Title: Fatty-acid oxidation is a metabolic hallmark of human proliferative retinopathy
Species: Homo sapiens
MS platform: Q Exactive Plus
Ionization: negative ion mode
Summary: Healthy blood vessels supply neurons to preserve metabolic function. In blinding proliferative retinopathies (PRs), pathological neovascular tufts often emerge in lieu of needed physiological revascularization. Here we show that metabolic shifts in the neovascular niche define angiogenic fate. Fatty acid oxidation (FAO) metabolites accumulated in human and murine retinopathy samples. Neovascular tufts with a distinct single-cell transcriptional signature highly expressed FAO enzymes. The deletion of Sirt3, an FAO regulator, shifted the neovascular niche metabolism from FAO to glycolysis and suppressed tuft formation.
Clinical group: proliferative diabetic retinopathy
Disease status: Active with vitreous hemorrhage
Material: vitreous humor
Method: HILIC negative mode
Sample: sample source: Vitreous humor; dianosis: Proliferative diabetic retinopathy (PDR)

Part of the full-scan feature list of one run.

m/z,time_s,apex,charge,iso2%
179.048,103,1.4e5,-,-
219.046,103,2.5e5,-,-
141.001,103,1.7e5,-,-
153.017,104,8.5e5,-,-
169.073,104,2.2e5,-,-
87.045,104,1.7e5,-,-
149.046,104,1.6e6,-,-
83.014,104,4.4e5,-,-
217.048,104,7.0e5,-,-
130.944,104,5.4e5,-,-
158.912,104,3.3e5,-,-
179.047,105,2.9e5,-,-
89.021,105,1.9e5,-,-
114.028,105,7.2e5,-,-
125.024,105,7.1e5,-,-
107.035,105,5.6e5,-,-
154.062,106,1.4e5,-,-
94.981,106,8.6e5,-,-
153.017,106,9.2e5,1,-
182.075,106,8.9e5,-,-
369.121,106,3.6e5,-,-
212.062,106,3.0e5,-,-
95.014,107,1.6e6,-,-
86.000,107,4.3e5,-,-
160.912,107,3.3e5,-,-
101.934,107,1.4e5,-,-
143.021,107,1.4e5,-,-
107.035,108,8.6e5,-,-
114.028,108,1.1e6,-,-
125.024,108,1.4e6,-,-
90.028,108,1.2e6,-,-
89.021,108,3.3e5,-,-
84.009,108,1.7e5,-,-
141.001,109,1.4e5,-,-
255.144,109,1.8e5,-,-
83.014,109,9.4e5,-,-
100.934,109,9.1e5,-,-
264.160,109,1.4e5,-,-
267.078,110,6.8e5,-,-
179.047,110,6.3e5,-,-
